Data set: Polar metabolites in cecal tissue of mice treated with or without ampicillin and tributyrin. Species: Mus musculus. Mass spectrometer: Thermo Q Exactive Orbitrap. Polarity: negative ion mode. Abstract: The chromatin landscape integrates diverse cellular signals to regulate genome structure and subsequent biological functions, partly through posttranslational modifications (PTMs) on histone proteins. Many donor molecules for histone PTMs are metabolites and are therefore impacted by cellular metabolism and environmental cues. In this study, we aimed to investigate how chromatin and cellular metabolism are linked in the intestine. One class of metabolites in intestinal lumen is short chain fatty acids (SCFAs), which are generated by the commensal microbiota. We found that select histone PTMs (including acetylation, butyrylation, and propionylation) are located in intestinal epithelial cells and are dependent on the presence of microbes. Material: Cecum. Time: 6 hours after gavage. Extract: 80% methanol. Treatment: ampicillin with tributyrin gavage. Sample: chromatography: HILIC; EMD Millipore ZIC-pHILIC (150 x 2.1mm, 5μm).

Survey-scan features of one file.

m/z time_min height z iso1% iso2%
529.305 2.03 1.4e5 - - -
61.008 2.06 1.1e5 - - -
365.164 2.06 8.5e4 - - -
299.109 2.06 8.5e4 - - -
166.041 2.06 6.0e4 - - -
80.965 2.06 4.0e4 - - -
651.340 2.06 3.8e5 - - -
563.308 2.06 3.7e5 - - -
777.482 2.06 3.0e5 - - -
443.247 2.06 2.5e5 - - -
665.537 2.06 2.3e5 - - -
613.506 2.06 1.7e5 - - -
805.508 2.06 1.4e5 - - -
671.419 2.06 1.4e5 - - -
585.330 2.06 1.2e5 - - -
475.238 2.06 1.1e5 - - -
353.200 2.08 3.9e5 - - -
96.960 2.08 3.6e5 - - -
237.117 2.08 2.5e5 - - -
91.022 2.08 2.3e5 - - -
337.205 2.08 2.3e5 - - -
251.132 2.08 2.2e5 - - -
323.190 2.08 2.0e5 - - -
263.132 2.08 1.8e5 - - -
363.018 2.08 1.3e5 - - -
339.327 2.08 5.9e4 - - -
778.514 2.09 3.9e5 1 45 -
663.522 2.09 3.7e5 1 37 -
637.505 2.09 2.4e5 - - -
727.446 2.09 2.3e5 - - -
469.284 2.09 2.1e5 - - -
459.328 2.09 2.0e5 - - -
795.628 2.09 1.9e5 - - -
789.473 2.09 1.6e5 - - -
811.624 2.09 1.5e5 - - -
455.268 2.09 1.3e5 - - -
390.268 2.11 4.0e5 - - -
353.216 2.11 3.7e5 - - -
332.174 2.11 3.2e5 2 32 -
209.085 2.11 3.2e5 - - -
313.079 2.11 3.1e5 - - -
79.956 2.11 2.5e5 - - -
337.184 2.11 2.4e5 - - -
197.027 2.11 2.3e5 - - -
305.240 2.11 2.1e5 - - -
59.014 2.11 1.8e5 - - -
397.226 2.11 1.7e5 - - -
349.205 2.11 1.4e5 - - -
95.952 2.11 1.2e5 - - -
205.160 2.11 1.1e5 - - -
381.232 2.11 9.3e4 - - -
367.216 2.11 9.3e4 - - -
242.176 2.11 9.0e4 - - -
114.936 2.11 6.1e4 - - -
714.455 2.12 4.1e5 1 56 -
655.149 2.12 3.6e5 - - -
661.506 2.12 3.5e5 1 46 -
597.272 2.12 3.3e5 1 50 -
483.316 2.12 3.0e5 - - -
582.511 2.12 2.9e5 - - -
668.394 2.12 2.9e5 - - -
536.505 2.12 2.6e5 - - -
511.273 2.12 2.6e5 - - -
657.510 2.12 2.6e5 - - -
495.279 2.12 2.5e5 - - -
513.290 2.12 2.5e5 - - -
671.144 2.12 2.4e5 - - -
848.679 2.12 2.3e5 - - -
862.697 2.12 2.3e5 - - -
444.316 2.12 2.1e5 - - -
497.331 2.12 1.8e5 - - -
569.171 2.12 1.8e5 - - -
472.347 2.12 1.8e5 - - -
582.348 2.12 1.7e5 - - -
566.352 2.12 1.6e5 - - -
682.411 2.12 1.5e5 - - -
581.370 2.12 1.3e5 - - -
667.389 2.12 1.3e5 - - -
331.264 2.14 3.8e5 1 27 -
330.273 2.14 2.9e5 - - -
307.264 2.14 2.6e5 - - -
386.238 2.14 2.4e5 - - -
388.253 2.14 2.2e5 - - -
371.280 2.14 2.1e5 - - -
309.280 2.14 2.1e5 - - -
295.158 2.14 2.1e5 - - -
347.023 2.14 1.9e5 - - -
418.317 2.14 1.7e5 - - -
417.210 2.14 1.7e5 - - -
410.237 2.14 1.6e5 - - -
341.179 2.14 1.5e5 - - -
171.103 2.14 1.2e5 - - -
399.275 2.14 9.7e4 - - -
418.289 2.14 9.2e4 - - -
61.008 2.14 8.7e4 - - -
383.353 2.14 8.5e4 - - -
841.561 2.15 3.7e5 - - -
735.480 2.15 3.5e5 2 78 -
759.519 2.15 3.5e5 - - -
736.988 2.15 3.5e5 - - -
532.269 2.15 3.5e5 - - -
457.226 2.15 3.4e5 - - -
710.472 2.15 3.3e5 2 84 -
509.268 2.15 3.1e5 - - -
474.363 2.15 3.1e5 - - -
580.269 2.15 3.0e5 - - -
447.288 2.15 2.7e5 - - -
685.543 2.15 2.7e5 - - -
520.341 2.15 2.3e5 - - -
496.273 2.15 2.1e5 - - -
475.328 2.15 2.1e5 - - -
603.391 2.15 1.9e5 - - -
457.317 2.15 1.8e5 - - -
748.989 2.15 1.7e5 - - -
722.974 2.15 1.7e5 - - -
711.981 2.15 1.6e5 - - -
655.467 2.15 1.6e5 - - -
656.501 2.15 1.4e5 - - -
697.432 2.15 1.4e5 - - -
768.491 2.15 1.4e5 - - -
451.319 2.15 1.3e5 - - -
477.287 2.15 1.1e5 - - -
251.096 2.17 3.8e5 - - -
321.211 2.17 3.5e5 - - -
413.197 2.17 3.1e5 - - -
249.153 2.17 3.0e5 - - -
431.338 2.17 2.4e5 - - -
327.164 2.17 2.3e5 - - -
354.248 2.17 2.3e5 - - -
244.101 2.17 1.9e5 - - -
373.296 2.17 1.8e5 - - -
297.047 2.17 1.7e5 - - -
269.085 2.17 1.5e5 - - -
327.254 2.17 1.4e5 - - -
389.255 2.17 1.2e5 - - -
240.059 2.17 1.1e5 - - -
255.367 2.17 1.1e5 - - -
97.030 2.17 6.1e4 - - -
633.511 2.18 4.0e5 1 43 -
492.309 2.18 3.9e5 - - -
616.399 2.18 3.5e5 - - -
559.473 2.18 3.4e5 1 40 -
557.458 2.18 3.2e5 1 42 -
679.469 2.18 3.1e5 - - -
780.555 2.18 3.0e5 1 59 -
654.487 2.18 2.9e5 - - -
814.537 2.18 2.8e5 - - -
566.289 2.18 2.6e5 - - -
530.288 2.18 2.5e5 - - -
518.289 2.18 2.5e5 - - -
522.326 2.18 2.3e5 - - -
450.232 2.18 1.9e5 - - -
812.520 2.18 1.9e5 - - -
417.286 2.20 3.8e5 - - -
389.291 2.20 2.5e5 - - -
367.243 2.20 2.4e5 - - -
357.301 2.20 2.2e5 - - -
267.233 2.20 2.0e5 - - -
239.129 2.20 1.9e5 - - -
343.228 2.20 1.7e5 - - -
401.291 2.20 1.5e5 - - -
233.155 2.20 1.2e5 - - -
241.056 2.20 1.1e5 - - -
67.176 2.20 7.6e4 - - -
76.659 2.20 7.3e4 - - -
519.281 2.21 4.1e5 - - -
538.351 2.21 3.8e5 - - -
712.531 2.21 3.6e5 - - -
485.179 2.21 3.2e5 - - -
627.154 2.21 3.1e5 - - -
544.341 2.21 3.1e5 - - -
508.304 2.21 3.0e5 - - -
794.623 2.21 2.8e5 - - -
599.526 2.21 2.6e5 - - -
588.367 2.21 2.5e5 - - -
554.289 2.21 2.4e5 - - -
572.373 2.21 2.2e5 - - -
645.451 2.21 2.2e5 - - -
560.336 2.21 2.2e5 - - -
874.558 2.21 1.7e5 - - -
170.021 2.23 3.0e5 - - -
431.184 2.23 1.7e5 - - -
251.202 2.23 1.2e5 - - -
108.020 2.23 8.1e4 - - -
317.212 2.23 7.4e4 - - -
718.482 2.24 3.7e5 - - -
763.545 2.24 3.2e5 - - -
583.495 2.24 3.0e5 - - -
706.484 2.24 3.0e5 - - -
450.269 2.24 2.9e5 - - -
536.305 2.24 2.5e5 - - -
808.550 2.24 2.1e5 - - -
692.466 2.24 2.1e5 - - -
758.569 2.24 1.8e5 - - -
836.582 2.24 1.8e5 - - -
319.228 2.26 2.9e5 - - -
286.185 2.26 1.2e5 - - -
239.202 2.26 1.1e5 - - -
114.936 2.26 9.8e4 - - -
224.028 2.26 9.2e4 - - -
385.178 2.26 8.8e4 - - -
422.257 2.26 6.9e4 - - -
347.172 2.26 6.1e4 - - -
756.555 2.26 3.3e5 - - -
478.260 2.26 1.4e5 - - -
571.494 2.26 1.3e5 - - -
782.569 2.26 1.0e5 - - -
225.186 2.29 2.5e5 - - -
99.020 2.29 2.4e5 - - -
118.041 2.29 2.1e5 - - -
122.036 2.29 1.7e5 - - -
163.063 2.29 1.6e5 - - -
105.046 2.29 1.5e5 - - -
136.052 2.29 1.4e5 - - -
235.170 2.29 1.3e5 - - -
267.197 2.29 9.6e4 - - -
93.010 2.29 8.6e4 - - -
149.047 2.29 7.0e4 - - -
249.186 2.29 5.9e4 - - -
297.280 2.29 5.5e4 - - -
232.171 2.29 5.3e4 - - -
838.597 2.29 2.8e5 - - -
734.477 2.29 1.7e5 - - -
780.518 2.29 1.7e5 - - -
533.289 2.29 1.2e5 - - -
687.517 2.29 1.2e5 - - -
269.139 2.32 3.7e5 - - -
223.028 2.32 3.3e5 - - -
293.212 2.32 2.0e5 - - -
221.155 2.32 8.2e4 - - -
840.539 2.32 3.3e5 1 64 -
848.544 2.32 3.1e5 - - -
789.585 2.32 2.4e5 - - -
688.493 2.32 2.2e5 - - -
447.297 2.32 2.1e5 - - -
784.586 2.32 1.5e5 - - -
686.478 2.32 1.1e5 - - -
503.190 2.32 7.3e4 - - -
299.259 2.35 3.7e5 - - -
241.181 2.35 2.3e5 - - -
257.176 2.35 1.6e5 1 16 -
211.046 2.35 1.3e5 - - -
213.186 2.35 1.1e5 - - -
294.179 2.35 1.1e5 - - -
299.202 2.35 6.5e4 - - -
243.196 2.35 6.0e4 - - -
786.566 2.35 3.3e5 1 52 -
511.305 2.35 2.0e5 1 28 -
529.447 2.35 8.7e4 - - -
121.030 2.38 1.3e5 - - -
241.039 2.38 8.3e4 - - -
179.071 2.38 7.7e4 - - -
94.005 2.38 5.1e4 - - -
113.061 2.38 5.0e4 - - -
211.084 2.38 4.8e4 - - -
284.223 2.38 4.7e4 - - -
277.181 2.38 4.5e4 - - -
258.153 2.38 4.0e4 - - -
788.581 2.38 4.0e5 - - -
531.273 2.38 3.5e5 1 25 -
621.438 2.38 2.2e5 1 52 -
479.265 2.38 1.9e5 - - -
841.578 2.38 9.9e4 - - -
494.294 2.38 9.3e4 - - -
719.465 2.38 8.3e4 - - -
815.600 2.38 7.7e4 - - -
311.223 2.41 2.8e5 - - -
99.045 2.41 1.2e5 - - -
197.155 2.41 1.1e5 - - -
226.181 2.41 7.4e4 - - -
155.071 2.41 6.1e4 - - -
584.327 2.41 3.7e5 1 43 -
869.558 2.41 3.2e5 - - -
471.333 2.41 2.5e5 1 36 -
790.597 2.41 2.4e5 - - -
799.533 2.41 2.1e5 - - -
592.364 2.41 1.7e5 2 75 -
849.606 2.41 1.6e5 - - -
645.451 2.41 1.3e5 - - -
185.155 2.44 2.9e5 - - -
195.139 2.44 1.7e5 - - -
237.150 2.44 1.1e5 - - -
279.196 2.44 8.1e4 - - -
249.149 2.44 7.9e4 - - -
273.135 2.44 5.6e4 - - -
607.386 2.44 1.9e5 - - -
873.547 2.44 1.9e5 - - -
732.564 2.44 1.4e5 1 42 -
442.191 2.44 1.4e5 - - -
495.279 2.44 1.2e5 - - -
808.589 2.44 9.3e4 - - -
607.422 2.44 8.0e4 1 61 -
760.552 2.44 7.1e4 - - -
759.573 2.44 4.9e4 - - -
553.340 2.44 3.9e4 - - -
215.165 2.47 2.0e5 - - -
148.953 2.47 1.1e5 - - -
114.936 2.47 8.2e4 - - -
244.138 2.47 8.0e4 - - -
312.226 2.47 5.6e4 - - -
272.231 2.47 5.3e4 - - -
871.534 2.47 3.8e5 1 47 -
478.264 2.47 1.5e5 - - -
455.265 2.47 1.3e5 - - -
593.874 2.47 1.0e5 - - -
524.278 2.47 9.7e4 - - -
845.517 2.47 7.6e4 - - -
868.608 2.47 6.7e4 - - -
797.518 2.47 4.9e4 - - -
867.597 2.47 4.6e4 - - -
193.123 2.50 4.4e4 - - -
247.136 2.50 3.9e4 - - -
207.070 2.50 3.9e4 - - -
593.370 2.50 3.5e5 1 34 -
842.592 2.50 1.9e5 - - -
552.336 2.50 1.1e5 - - -
869.519 2.50 1.0e5 - - -
484.238 2.50 5.6e4 - - -
479.160 2.50 5.3e4 - - -
571.268 2.50 4.2e4 - - -
655.472 2.50 3.9e4 - - -
256.101 2.53 1.3e5 1 19 -
61.008 2.53 1.1e5 - - -
784.515 2.53 4.1e5 1 43 -
847.535 2.53 3.5e5 - - -
849.549 2.53 1.7e5 - - -
806.499 2.53 1.5e5 - - -
782.499 2.53 1.1e5 1 38 -
478.294 2.53 1.1e5 - - -
480.279 2.53 8.9e4 - - -
724.493 2.53 7.8e4 - - -
875.564 2.53 6.1e4 - - -
480.310 2.53 5.6e4 - - -
870.624 2.53 5.1e4 - - -
236.078 2.56 2.0e5 - - -
313.238 2.56 9.1e4 - - -
188.111 2.56 9.1e4 - - -
387.025 2.56 6.6e4 - - -
211.134 2.56 6.3e4 - - -
476.278 2.56 2.4e5 - - -
805.489 2.56 1.6e5 - - -
821.521 2.56 1.1e5 - - -
542.344 2.56 7.8e4 - - -
853.645 2.56 6.4e4 - - -
482.295 2.56 3.9e4 - - -
349.002 2.59 2.4e5 1 15 -
253.145 2.59 1.9e5 1 19 -
173.118 2.59 1.7e5 - - -
249.032 2.59 1.0e5 - - -
169.123 2.59 7.9e4 - - -
183.103 2.59 5.0e4 - - -
298.148 2.59 3.9e4 - - -
552.300 2.59 3.1e5 1 37 -
637.396 2.59 1.7e5 - - -
623.381 2.59 1.3e5 1 39 -
657.487 2.59 6.9e4 - - -
568.295 2.59 6.4e4 - - -
874.675 2.59 6.0e4 - - -
838.598 2.59 5.9e4 - - -
556.296 2.59 5.4e4 - - -
633.400 2.59 5.3e4 - - -
131.036 2.62 1.1e5 - - -
209.095 2.62 7.3e4 - - -
315.254 2.62 6.2e4 - - -
240.994 2.62 5.2e4 - - -
215.129 2.62 4.0e4 - - -
855.659 2.62 3.0e5 1 60 -
758.498 2.62 2.0e5 1 48 -
639.412 2.62 1.5e5 - - -
694.430 2.62 1.0e5 - - -
871.656 2.62 1.0e5 - - -
744.519 2.62 9.0e4 - - -
477.282 2.62 7.8e4 - - -
524.305 2.62 6.4e4 - - -
577.302 2.62 5.8e4 - - -
755.578 2.62 4.8e4 - - -
132.057 2.65 3.8e5 - - -
65.014 2.65 2.6e5 - - -
202.054 2.65 2.3e5 1 10 -
199.044 2.65 2.2e5 - - -
138.067 2.65 1.4e5 - - -
114.936 2.65 1.0e5 - - -
134.072 2.65 1.0e5 - - -
152.035 2.65 9.7e4 - - -
71.014 2.65 9.2e4 - - -
135.068 2.65 5.0e4 - - -
260.107 2.65 4.9e4 - - -
67.030 2.65 4.1e4 - - -
122.000 2.65 4.0e4 - - -
776.602 2.66 1.7e5 - - -
873.671 2.66 1.1e5 - - -
774.586 2.66 9.1e4 - - -
688.547 2.66 8.9e4 - - -
843.597 2.66 8.8e4 - - -
648.425 2.66 8.5e4 - - -
576.363 2.66 7.3e4 - - -
666.399 2.66 5.5e4 - - -
457.226 2.66 5.3e4 - - -
845.611 2.66 4.3e4 - - -
815.600 2.66 3.9e4 - - -
